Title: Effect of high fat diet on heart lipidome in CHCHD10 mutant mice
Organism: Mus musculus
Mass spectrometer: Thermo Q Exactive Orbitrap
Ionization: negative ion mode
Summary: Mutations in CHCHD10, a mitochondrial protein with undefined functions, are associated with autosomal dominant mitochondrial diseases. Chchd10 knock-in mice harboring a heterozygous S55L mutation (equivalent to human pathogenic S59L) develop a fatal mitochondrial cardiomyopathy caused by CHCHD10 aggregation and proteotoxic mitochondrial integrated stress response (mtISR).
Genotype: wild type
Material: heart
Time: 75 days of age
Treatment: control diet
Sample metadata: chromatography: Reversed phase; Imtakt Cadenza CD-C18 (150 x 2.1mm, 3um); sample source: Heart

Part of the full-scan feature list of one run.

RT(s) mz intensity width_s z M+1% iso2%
469 544.280 4.6e4 9 - - -
470 594.290 6.0e4 9 - - -
470 694.226 5.6e4 11 - - -
470 769.249 5.4e4 6 - - -
471 506.325 4.0e5 10 1 23 -
473 473.307 5.7e4 10 - - -
474 673.367 4.5e4 8 1 35 -
475 514.167 7.2e4 9 1 37 -
476 475.164 5.1e4 7 - - -
480 582.379 7.1e4 14 1 28 -
481 494.326 4.5e4 10 1 35 -
484 623.351 3.4e5 12 1 32 7
484 552.368 6.5e4 11 1 32 -
484 691.339 4.4e4 12 - - -
485 717.355 8.1e4 10 1 43 12
495 576.334 4.9e4 16 1 28 -
496 582.379 3.6e5 10 1 32 6
497 554.384 7.6e4 11 1 31 -
501 602.349 1.2e5 9 1 35 -
501 675.383 8.1e4 10 1 39 10
501 575.330 4.8e4 10 - - -
502 946.352 2.8e5 10 1 57 22
502 929.362 1.2e5 9 1 57 19
502 451.164 1.1e5 10 1 28 41
502 490.167 9.7e4 10 1 33 -
502 919.333 5.9e4 11 1 63 45
502 403.159 5.2e4 6 1 28 -
502 388.211 5.0e4 9 - - -
502 558.155 4.8e4 10 1 31 -
502 709.400 4.7e4 7 1 55 51
502 464.075 4.7e4 9 1 30 96
502 519.152 4.6e4 10 1 32 36
503 481.333 8.6e4 16 1 27 -
503 433.192 6.7e4 9 1 24 -
503 449.164 5.6e4 9 1 29 -
503 494.162 5.4e4 7 1 33 -
503 473.284 4.4e4 16 1 30 -
503 481.114 4.4e4 7 - - -
510 532.303 3.6e5 10 1 25 5
510 549.294 1.6e5 9 1 27 6
510 600.291 1.2e5 10 1 33 -
510 522.274 5.5e4 10 1 22 29
510 668.279 5.4e4 9 1 26 -
513 490.331 7.2e4 10 1 32 -
515 329.249 5.0e4 10 1 28 -
516 485.070 5.2e4 14 1 28 -
517 776.128 6.0e4 8 1 40 37
518 494.326 1.9e5 11 1 27 5
523 466.332 6.2e4 10 1 27 -
524 481.333 8.8e4 11 1 32 -
526 293.176 2.2e5 14 1 18 -
526 466.167 1.0e5 9 1 30 -
526 534.155 6.2e4 11 1 39 -
526 265.148 5.7e4 11 - - -
526 473.284 5.0e4 12 1 36 -
526 650.951 4.8e4 14 1 54 35
526 364.212 4.7e4 11 - - -
526 363.211 4.5e4 11 - - -
527 279.233 3.0e5 11 1 22 -
527 499.365 1.5e5 10 1 34 -
527 379.158 1.0e5 14 - - -
527 398.133 6.0e4 10 1 30 32
527 236.106 5.8e4 15 1 15 -
527 221.155 4.7e4 12 - - -
527 457.114 4.7e4 9 1 20 47
527 427.164 4.6e4 10 1 25 34
528 1012.185 5.7e4 9 1 34 -
528 995.195 5.2e4 6 1 38 -
529 578.349 1.9e5 10 1 33 -
529 551.330 7.1e4 9 1 40 35
529 561.359 4.5e4 10 1 51 -
531 299.260 1.7e5 10 1 19 -
536 825.110 2.3e5 10 1 51 26
536 525.381 1.2e5 13 1 31 -
536 797.115 6.4e4 10 1 46 90
537 604.365 2.8e5 10 1 32 7
537 842.100 2.4e5 9 1 46 25
537 577.346 1.0e5 10 - - -
537 587.375 6.2e4 9 1 47 -
538 541.369 4.5e4 10 1 33 -
541 325.275 1.2e5 10 1 23 -
547 329.249 2.1e5 10 1 24 -
548 675.383 5.3e4 15 1 44 -
549 596.395 4.6e5 11 1 36 6
549 649.367 9.2e4 15 1 36 11
549 664.382 7.9e4 9 1 29 8
552 945.489 6.2e4 11 1 56 22
553 923.508 2.8e5 12 1 54 14
556 630.380 6.3e4 9 1 29 -
557 550.283 5.6e5 10 1 31 4
557 533.292 5.2e5 10 1 35 4
557 601.280 1.8e5 10 1 31 -
557 523.264 7.0e4 10 1 37 44
557 595.263 5.0e4 10 1 42 -
557 305.249 4.7e4 10 1 27 -
557 585.264 4.7e4 10 1 37 -
558 669.268 7.1e4 10 1 24 -
558 618.272 4.5e4 11 1 38 -
559 549.267 5.0e4 10 - - -
569 923.508 3.0e5 11 1 53 18
569 945.490 8.0e4 11 1 43 17
574 508.342 9.8e4 11 1 29 3
576 736.521 5.3e5 10 1 48 13
577 804.509 4.9e4 10 1 56 -
581 949.524 4.3e4 10 1 47 17
585 677.399 1.5e5 13 1 35 9
587 651.383 1.3e5 13 1 33 8
587 467.321 1.1e5 10 1 33 -
588 923.508 6.0e5 11 1 52 17
588 945.490 1.5e5 11 1 54 16
591 479.321 6.6e4 11 1 28 -
593 331.265 5.2e4 10 1 25 -
606 866.558 9.1e4 24 1 56 -
608 355.159 6.7e4 10 - - -
610 341.270 4.8e4 11 1 22 -
611 510.155 4.7e4 10 1 30 -
611 442.167 4.5e4 11 1 34 -
612 1023.226 4.4e4 10 1 43 17
613 255.233 8.1e4 14 1 18 -
620 242.944 4.9e4 374 - - -
621 818.559 8.1e4 12 1 44 14
621 236.106 5.6e4 25 1 16 -
621 473.284 4.9e4 22 1 34 -
621 365.226 4.7e4 11 - - -
622 293.176 2.1e5 26 1 20 -
622 381.175 8.1e4 10 1 25 -
622 468.183 7.3e4 10 1 28 -
622 536.170 5.6e4 12 1 34 -
622 400.148 5.5e4 12 1 27 32
622 650.951 4.7e4 26 - - -
622 442.091 4.7e4 10 1 22 100
622 459.130 4.6e4 9 1 24 48
623 281.249 2.2e5 12 1 19 -
623 423.328 5.3e4 27 - - -
627 925.524 6.8e4 14 1 50 -
628 492.347 2.1e5 11 1 26 5
634 842.557 6.5e4 12 1 48 -
637 778.505 5.1e4 24 1 45 -
638 865.505 2.2e5 11 1 57 19
638 971.508 5.5e4 11 1 47 21
642 818.559 5.2e4 11 1 52 17
642 527.396 4.5e4 11 1 41 -
644 249.979 2.9e5 9 1 6 -
644 235.927 1.9e5 9 - - -
644 239.950 6.8e4 7 - - -
644 266.969 6.6e4 6 - - -
644 225.898 4.8e4 7 - - -
644 252.917 4.6e4 5 - - -
647 804.521 6.8e4 26 1 57 -
652 606.381 9.6e4 11 1 35 10
653 632.397 1.1e5 10 1 35 8
666 841.505 1.6e5 10 1 54 18
669 806.536 7.4e4 10 1 48 14
673 605.407 4.3e5 10 1 38 8
673 624.426 8.0e4 11 1 35 7
673 673.395 6.8e4 11 1 34 8
674 867.521 5.1e4 10 1 59 13
685 817.505 4.3e5 13 1 50 15
687 885.492 4.9e4 13 1 52 -
688 764.552 1.8e5 11 1 48 15
688 945.490 1.8e5 11 1 50 17
688 1013.478 4.6e4 11 1 60 -
689 762.510 5.3e4 26 1 54 -
696 602.448 6.6e4 13 1 37 -
699 443.248 4.6e4 16 - - -
707 743.489 7.7e4 11 1 54 13
711 899.532 1.5e5 12 1 52 15
714 776.501 5.0e4 11 1 42 -
716 854.500 5.9e5 11 1 51 16
716 867.521 2.6e5 11 1 63 19
716 793.505 2.5e5 10 1 52 16
717 876.482 8.7e4 12 1 53 31
718 843.521 7.4e4 12 1 55 20
719 604.463 3.6e5 11 1 39 8
720 949.524 7.1e4 11 1 47 21
724 894.589 6.6e4 14 1 53 21
724 819.521 4.3e4 12 1 65 -
728 880.516 1.3e5 15 1 71 27
732 905.522 5.9e4 14 1 59 19
737 769.505 5.0e5 11 1 46 14
737 837.492 5.6e4 14 1 51 24
745 843.521 1.3e5 12 1 61 18
748 574.452 9.6e4 10 1 37 -
749 626.513 6.8e4 12 1 43 -
751 852.482 1.4e5 13 1 48 -
751 920.470 6.3e4 13 1 48 21
752 915.480 5.6e4 13 1 57 16
755 940.535 9.1e4 26 1 57 16
755 889.538 5.4e4 28 1 63 -
756 872.547 5.2e5 28 1 56 15
756 869.536 9.5e4 11 1 67 20
760 870.589 6.8e4 11 1 47 -
761 856.514 1.3e5 25 - - -
762 949.509 9.1e4 11 1 59 21
762 283.265 7.1e4 17 1 21 -
762 966.498 4.9e4 11 1 47 -
765 618.479 1.5e5 12 1 38 9
765 806.536 1.3e5 16 1 50 15
766 817.505 6.7e4 11 1 58 -
768 793.504 4.4e4 11 1 46 -
